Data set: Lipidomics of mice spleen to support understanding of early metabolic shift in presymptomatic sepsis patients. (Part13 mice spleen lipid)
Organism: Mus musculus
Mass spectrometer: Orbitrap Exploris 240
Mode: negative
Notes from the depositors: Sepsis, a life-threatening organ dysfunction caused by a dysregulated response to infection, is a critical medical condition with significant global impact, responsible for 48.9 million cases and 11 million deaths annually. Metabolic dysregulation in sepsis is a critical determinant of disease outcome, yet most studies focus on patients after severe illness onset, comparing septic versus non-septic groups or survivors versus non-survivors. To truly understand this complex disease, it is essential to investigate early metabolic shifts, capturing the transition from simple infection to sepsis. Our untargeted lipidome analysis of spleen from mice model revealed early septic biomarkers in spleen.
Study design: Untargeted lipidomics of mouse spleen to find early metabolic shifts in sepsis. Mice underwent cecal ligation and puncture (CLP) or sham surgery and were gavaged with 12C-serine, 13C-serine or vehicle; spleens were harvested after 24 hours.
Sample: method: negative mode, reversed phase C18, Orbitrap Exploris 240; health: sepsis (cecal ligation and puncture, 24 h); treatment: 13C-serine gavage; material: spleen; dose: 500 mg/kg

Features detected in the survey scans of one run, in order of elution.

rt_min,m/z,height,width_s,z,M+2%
9.53,975.261,1.8e5,7,1,40
9.53,968.109,1.6e5,14,-,-
9.54,1006.124,1.4e6,12,1,89
9.54,998.094,8.5e5,11,1,51
9.54,890.198,5.4e5,10,1,-
9.54,1011.195,1.8e5,8,1,70
9.55,911.205,6.5e5,10,1,19
9.55,964.073,4.0e5,9,1,32
9.55,878.143,2.6e5,10,1,-
9.55,203.087,2.6e5,11,-,-
9.56,864.163,3.4e5,10,-,-
9.56,865.162,3.0e5,9,1,31
9.56,823.153,2.4e5,10,-,-
9.57,977.170,8.0e5,10,1,70
9.57,970.203,7.9e5,12,1,80
9.57,960.078,4.2e5,9,1,-
9.57,1001.092,2.0e5,10,1,32
9.58,921.150,9.1e5,10,1,69
9.58,996.095,8.4e5,11,1,-
9.58,962.078,6.4e5,10,-,-
9.58,875.145,6.1e5,11,1,70
9.58,801.126,4.6e5,12,-,-
9.58,973.200,3.9e5,10,1,33
9.58,595.100,3.6e5,13,-,-
9.58,892.188,3.0e5,14,-,-
9.58,983.225,2.7e5,12,1,-
9.58,760.528,2.6e5,10,1,-
9.58,1022.094,1.8e5,10,-,-
9.58,1082.141,1.7e5,9,-,-
9.59,750.543,9.0e5,12,1,15
9.59,1048.013,2.1e5,10,1,67
9.59,440.889,1.8e5,15,-,-
9.59,1080.143,1.8e5,10,-,-
9.59,1098.217,1.5e5,10,-,-
9.60,774.544,5.9e5,12,-,-
9.60,1046.015,1.9e5,10,-,-
9.61,1072.107,1.6e5,10,1,58
9.63,1081.144,1.9e5,10,-,-
9.64,982.226,3.3e5,11,-,-
9.64,1095.219,3.2e5,9,1,90
9.64,596.101,2.1e5,12,-,-
9.64,1019.201,2.0e5,10,1,-
9.64,1017.202,1.8e5,10,1,-
9.64,597.100,1.5e5,13,1,-
9.66,802.127,2.7e5,14,-,-
9.67,981.226,3.6e5,12,-,-
9.67,697.346,1.5e5,7,-,-
9.67,492.109,1.5e5,48,1,-
9.69,599.500,1.2e6,8,1,12
9.70,661.369,6.7e5,8,1,63
9.70,671.398,6.1e5,8,1,41
9.70,504.135,1.7e5,46,-,-
9.70,699.344,1.6e5,6,-,-
9.70,494.106,1.6e5,47,-,-
9.71,681.427,3.4e5,8,1,17
9.71,502.138,2.5e5,45,-,-
9.71,652.473,2.5e5,9,1,-
9.72,493.242,5.3e5,26,-,-
9.72,951.233,1.7e5,12,1,-
9.73,1017.087,2.0e5,9,1,-
9.74,858.526,7.8e5,10,1,-
9.74,984.548,5.5e5,12,1,23
9.74,743.138,4.5e5,10,-,-
9.74,744.139,3.7e5,10,1,34
9.74,1052.535,2.9e5,12,1,22
9.74,877.214,2.9e5,8,1,68
9.74,926.513,2.0e5,11,1,36
9.74,789.144,1.6e5,9,1,58
9.76,922.578,1.0e6,12,1,21
9.76,1013.088,6.5e5,8,1,94
9.76,593.122,4.2e5,8,1,31
9.76,297.047,3.0e5,11,1,-
9.77,461.116,4.6e5,9,1,-
9.77,920.496,4.6e5,11,1,21
9.77,988.484,2.2e5,12,1,-
9.77,906.555,1.5e5,12,1,-
9.78,844.562,3.5e5,12,1,-
9.78,990.566,2.5e5,12,1,25
9.78,776.555,2.0e5,13,-,-
9.78,507.121,1.9e5,10,1,-
9.78,912.549,1.5e5,12,1,77
9.79,995.074,3.7e5,12,-,-
9.79,997.076,3.6e5,12,-,-
9.79,968.178,1.8e5,9,1,42
9.79,1050.150,1.6e5,10,1,77
9.79,445.084,1.5e5,10,1,-
9.80,807.102,1.0e6,14,1,14
9.80,967.180,1.8e5,11,-,-
9.81,1042.122,2.3e5,16,1,-
9.81,1066.073,1.6e5,8,1,80
9.82,992.073,5.0e5,10,1,83
9.83,832.597,5.3e5,14,-,-
9.83,898.577,3.3e5,14,1,-
9.86,963.119,1.0e6,9,1,78
9.86,1037.119,6.9e5,9,1,85
9.86,982.043,5.7e5,9,1,93
9.86,1056.043,4.9e5,10,1,103
9.86,1028.160,4.0e5,26,-,-
9.86,977.150,3.6e5,10,1,77
9.86,988.045,2.7e5,9,1,40
